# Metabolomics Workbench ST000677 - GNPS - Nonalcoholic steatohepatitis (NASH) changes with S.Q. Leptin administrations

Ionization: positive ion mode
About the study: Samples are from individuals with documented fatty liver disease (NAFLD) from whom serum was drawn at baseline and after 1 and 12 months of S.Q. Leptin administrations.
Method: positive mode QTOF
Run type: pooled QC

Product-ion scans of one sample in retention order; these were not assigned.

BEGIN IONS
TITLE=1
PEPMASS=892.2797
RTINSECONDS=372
892.285 100
807.571 13
821.571 10
820.576 10
550.325 6
198.086 6
834.597 5
833.557 5
59.063 4
86.097 4
874.710 3
184.070 3
828.518 3
828.587 3
828.544 2
821.612 2
808.528 2
829.558 1
808.583 1
END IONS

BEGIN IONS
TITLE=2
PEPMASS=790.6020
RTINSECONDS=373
732.554 100
184.073 26
649.521 7
END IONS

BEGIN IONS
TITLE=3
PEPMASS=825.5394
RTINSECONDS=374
825.545 100
550.333 10
478.328 8
697.419 4
806.572 3
184.072 3
766.534 2
772.560 2
809.576 2
767.563 2
807.573 2
785.439 1
767.603 1
623.513 1
808.574 1
550.381 1
661.438 1
785.460 1
806.548 1
623.531 1
822.932 1
514.300 1
END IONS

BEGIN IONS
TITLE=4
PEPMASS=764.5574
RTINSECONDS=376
623.505 100
579.535 39
184.073 19
END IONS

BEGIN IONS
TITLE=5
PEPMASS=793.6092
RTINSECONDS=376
782.564 100
184.073 36
745.483 15
621.486 13
780.547 7
783.565 6
758.572 5
END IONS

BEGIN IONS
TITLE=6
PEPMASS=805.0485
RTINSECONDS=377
621.488 100
745.478 86
746.482 40
622.486 36
184.073 12
146.982 6
599.501 6
782.570 4
783.579 4
313.271 4
600.513 3
END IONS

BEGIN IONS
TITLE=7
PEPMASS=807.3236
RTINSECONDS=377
184.073 100
185.076 14
805.001 5
END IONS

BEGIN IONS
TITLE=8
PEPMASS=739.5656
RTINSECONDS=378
739.572 100
556.507 14
680.496 14
680.523 10
598.500 3
86.099 1
371.226 1
534.519 1
END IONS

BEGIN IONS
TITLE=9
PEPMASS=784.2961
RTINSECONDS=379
184.073 100
185.076 28
186.078 9
782.077 4
125.000 4
END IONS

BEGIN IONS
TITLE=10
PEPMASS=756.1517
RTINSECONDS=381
184.073 100
END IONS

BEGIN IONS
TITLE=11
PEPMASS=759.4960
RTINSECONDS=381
184.073 100
185.076 36
757.155 17
125.000 10
184.962 6
497.344 5
86.098 4
496.340 4
184.856 3
END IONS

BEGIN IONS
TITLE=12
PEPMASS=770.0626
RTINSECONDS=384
580.539 100
758.568 78
759.573 57
184.073 27
581.542 21
770.064 13
579.536 13
721.476 11
597.487 10
722.482 8
752.555 7
598.486 4
753.554 3
END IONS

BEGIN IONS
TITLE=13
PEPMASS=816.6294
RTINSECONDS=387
758.570 100
184.072 15
END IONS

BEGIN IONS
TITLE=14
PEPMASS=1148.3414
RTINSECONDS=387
780.551 100
758.567 85
1148.328 44
721.479 10
184.072 8
784.591 4
721.497 4
759.590 3
END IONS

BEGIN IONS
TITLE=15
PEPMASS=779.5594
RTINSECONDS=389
580.538 100
758.572 57
184.074 36
759.563 21
579.534 20
638.529 16
759.592 6
638.560 4
END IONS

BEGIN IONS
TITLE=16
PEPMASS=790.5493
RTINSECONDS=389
184.073 100
649.520 62
605.550 9
784.587 5
550.333 4
788.058 3
END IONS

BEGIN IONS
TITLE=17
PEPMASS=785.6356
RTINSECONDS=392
184.073 100
185.075 42
783.088 18
125.000 8
86.097 3
END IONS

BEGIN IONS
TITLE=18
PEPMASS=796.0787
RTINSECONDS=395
184.073 100
784.583 78
785.590 70
747.491 15
796.083 12
623.500 8
748.488 5
624.496 4
786.601 4
END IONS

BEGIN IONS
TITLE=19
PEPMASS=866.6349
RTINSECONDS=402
808.582 100
184.073 12
848.664 5
END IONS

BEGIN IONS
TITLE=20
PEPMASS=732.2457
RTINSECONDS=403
184.073 100
185.076 7
124.999 4
END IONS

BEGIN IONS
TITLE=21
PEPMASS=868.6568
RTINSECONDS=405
810.600 100
868.646 23
184.074 10
END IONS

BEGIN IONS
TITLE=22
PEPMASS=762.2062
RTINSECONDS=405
184.073 100
185.076 19
125.000 5
END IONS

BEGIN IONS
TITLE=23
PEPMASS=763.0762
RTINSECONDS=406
184.073 100
185.076 30
186.077 12
124.999 4
END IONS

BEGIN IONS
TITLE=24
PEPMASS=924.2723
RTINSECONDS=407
924.274 100
355.071 25
371.100 24
429.086 16
889.229 10
445.115 10
341.014 7
281.052 6
503.114 3
223.064 3
889.264 2
519.128 2
519.151 2
593.174 2
577.115 2
297.085 2
297.096 1
503.096 1
415.060 1
266.995 1
221.085 1
651.176 1
END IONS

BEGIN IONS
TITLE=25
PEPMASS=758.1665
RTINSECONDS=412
184.073 100
END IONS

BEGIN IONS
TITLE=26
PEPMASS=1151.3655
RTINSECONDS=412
782.565 100
760.582 92
1151.355 51
723.489 10
761.597 9
184.072 8
783.559 6
780.581 4
END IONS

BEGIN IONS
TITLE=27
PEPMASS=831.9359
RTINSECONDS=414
184.073 100
811.606 92
772.555 85
810.603 83
773.506 73
648.568 64
649.509 44
649.536 23
773.600 18
773.573 11
786.603 11
185.075 10
744.577 7
812.605 7
627.545 7
814.660 7
828.614 6
772.470 6
828.956 5
787.614 5
186.077 5
END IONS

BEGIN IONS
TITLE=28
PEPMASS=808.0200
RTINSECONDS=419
184.073 100
786.611 71
749.512 67
787.596 43
625.511 40
787.625 24
603.527 11
788.595 9
185.076 7
603.556 5
146.980 5
788.628 5
END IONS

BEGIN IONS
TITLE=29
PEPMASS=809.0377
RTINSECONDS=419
749.509 100
625.511 95
184.073 87
750.505 23
603.539 22
626.515 12
786.606 9
146.981 8
465.246 7
805.980 3
625.563 3
END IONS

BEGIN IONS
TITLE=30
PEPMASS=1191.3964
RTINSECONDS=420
786.598 100
808.581 74
809.583 67
787.608 60
1191.390 54
810.595 40
184.073 11
788.603 10
750.509 5
788.633 5
1049.246 4
811.619 4
END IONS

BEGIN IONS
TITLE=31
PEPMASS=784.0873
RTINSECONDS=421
184.073 100
185.077 6
124.999 3
END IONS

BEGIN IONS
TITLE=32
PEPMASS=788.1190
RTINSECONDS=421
184.073 100
185.076 28
125.000 6
785.093 4
END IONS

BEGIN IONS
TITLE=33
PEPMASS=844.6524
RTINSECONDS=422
786.601 100
844.645 28
184.073 11
END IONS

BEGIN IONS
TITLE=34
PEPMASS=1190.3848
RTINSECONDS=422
808.583 100
786.596 71
1190.383 51
184.075 7
749.527 6
787.588 6
809.605 5
787.624 5
625.523 4
749.493 4
809.563 3
END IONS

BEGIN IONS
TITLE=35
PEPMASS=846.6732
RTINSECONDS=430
788.609 100
184.073 94
787.606 20
787.527 6
END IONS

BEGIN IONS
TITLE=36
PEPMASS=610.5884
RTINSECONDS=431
610.587 100
59.062 14
575.492 11
593.506 3
312.260 2
534.532 2
264.269 1
313.264 1
339.284 1
338.275 1
552.539 1
534.512 1
311.262 1
END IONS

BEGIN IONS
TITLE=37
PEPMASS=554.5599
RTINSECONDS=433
536.531 100
265.271 34
264.268 20
266.275 16
518.519 9
283.282 5
506.520 3
284.286 3
END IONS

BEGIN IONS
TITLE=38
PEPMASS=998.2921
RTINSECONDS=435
998.291 100
371.100 18
355.071 14
429.090 12
445.122 11
963.256 11
503.107 6
341.020 5
281.051 4
267.001 1
519.145 1
223.065 1
415.036 1
297.084 1
221.085 1
725.157 1
995.073 1
END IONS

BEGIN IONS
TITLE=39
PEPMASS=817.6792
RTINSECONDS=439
817.675 100
759.631 37
184.073 22
758.513 8
465.347 3
799.671 2
655.603 1
END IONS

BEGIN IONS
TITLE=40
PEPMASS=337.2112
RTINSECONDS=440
59.062 100
337.211 42
95.082 3
END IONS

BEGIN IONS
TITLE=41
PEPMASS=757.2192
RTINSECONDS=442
579.531 100
184.074 46
739.648 43
738.601 26
738.631 22
264.257 15
576.581 13
265.274 9
365.281 8
739.611 8
264.274 7
579.572 3
END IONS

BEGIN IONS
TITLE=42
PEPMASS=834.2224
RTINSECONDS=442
834.219 100
774.582 29
371.101 28
650.587 27
355.073 27
429.089 13
445.119 11
775.579 8
281.053 8
341.021 5
811.674 5
184.072 4
651.601 4
223.067 4
297.084 4
774.629 3
775.602 3
267.000 3
830.993 3
775.552 2
812.616 2
651.511 2
END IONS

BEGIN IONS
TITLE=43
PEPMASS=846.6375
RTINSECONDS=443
846.644 100
788.618 77
184.074 19
END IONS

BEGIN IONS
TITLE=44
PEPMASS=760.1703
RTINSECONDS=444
184.073 100
185.072 4
END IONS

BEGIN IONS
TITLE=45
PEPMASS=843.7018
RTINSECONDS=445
785.648 100
843.696 19
184.072 16
END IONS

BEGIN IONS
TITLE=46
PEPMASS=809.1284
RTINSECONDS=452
790.653 100
628.600 49
749.558 49
184.071 38
625.575 27
791.655 23
262.254 19
610.592 17
264.268 14
646.608 11
748.555 10
625.534 10
788.603 8
749.498 8
603.550 7
784.578 6
625.510 6
750.549 6
795.623 5
789.626 5
646.647 5
806.573 5
END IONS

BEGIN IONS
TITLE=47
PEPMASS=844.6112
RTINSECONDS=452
844.622 100
786.602 67
785.545 13
184.074 7
682.629 7
664.625 3
661.549 3
END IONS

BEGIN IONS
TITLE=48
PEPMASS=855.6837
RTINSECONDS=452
855.681 100
797.628 90
796.607 12
795.634 12
184.072 9
736.557 3
END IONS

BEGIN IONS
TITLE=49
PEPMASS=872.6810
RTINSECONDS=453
814.631 100
184.073 17
END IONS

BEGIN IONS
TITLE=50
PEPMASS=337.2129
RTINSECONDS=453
59.063 100
337.208 51
279.102 15
59.084 4
END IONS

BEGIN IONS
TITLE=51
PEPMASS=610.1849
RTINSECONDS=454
610.185 100
355.070 44
575.504 10
221.084 7
281.051 7
311.260 6
267.000 6
339.288 5
400.981 4
415.036 3
489.063 2
337.274 1
313.275 1
END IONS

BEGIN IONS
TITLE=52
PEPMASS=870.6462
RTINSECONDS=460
870.636 100
812.619 25
811.562 15
687.566 3
184.072 3
810.591 1
END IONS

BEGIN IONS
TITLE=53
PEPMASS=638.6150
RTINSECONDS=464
603.526 100
339.283 21
340.292 20
621.537 17
338.276 15
341.295 11
337.273 8
602.525 5
END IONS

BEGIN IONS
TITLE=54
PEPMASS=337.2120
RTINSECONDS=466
59.062 100
337.214 51
279.096 6
263.238 4
55.059 3
END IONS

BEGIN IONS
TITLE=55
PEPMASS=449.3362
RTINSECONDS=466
449.338 100
59.063 69
419.307 12
410.310 8
419.317 4
END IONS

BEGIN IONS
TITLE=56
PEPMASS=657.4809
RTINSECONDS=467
657.485 100
592.387 23
310.037 13
309.046 6
282.020 5
550.296 2
END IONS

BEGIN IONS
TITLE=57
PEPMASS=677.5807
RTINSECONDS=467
677.572 100
617.188 39
579.538 26
59.062 26
579.507 4
END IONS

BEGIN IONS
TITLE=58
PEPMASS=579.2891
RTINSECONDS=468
301.142 100
579.287 12
END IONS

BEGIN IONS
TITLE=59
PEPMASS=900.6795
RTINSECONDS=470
900.684 100
184.071 9
813.677 9
813.712 4
842.635 3
842.682 2
602.351 1
840.628 1
829.701 1
842.717 1
799.643 1
END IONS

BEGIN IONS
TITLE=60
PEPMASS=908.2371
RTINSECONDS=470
908.237 100
371.103 16
355.071 14
445.122 11
429.090 10
341.017 5
281.052 4
519.136 3
267.000 2
297.083 1
503.106 1
223.061 1
850.678 1
415.045 1
END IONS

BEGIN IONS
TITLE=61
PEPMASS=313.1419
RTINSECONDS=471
149.024 100
313.146 72
91.055 46
205.083 22
205.094 17
91.067 8
END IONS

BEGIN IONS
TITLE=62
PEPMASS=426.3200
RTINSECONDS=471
426.317 100
417.310 11
162.948 11
264.274 6
222.020 3
391.356 2
240.037 2
86.098 2
118.922 2
264.248 1
240.044 1
136.925 1
417.348 1
END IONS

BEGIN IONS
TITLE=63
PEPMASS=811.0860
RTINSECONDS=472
751.579 100
627.586 65
184.073 13
626.584 9
792.672 9
750.577 8
630.615 3
752.586 3
END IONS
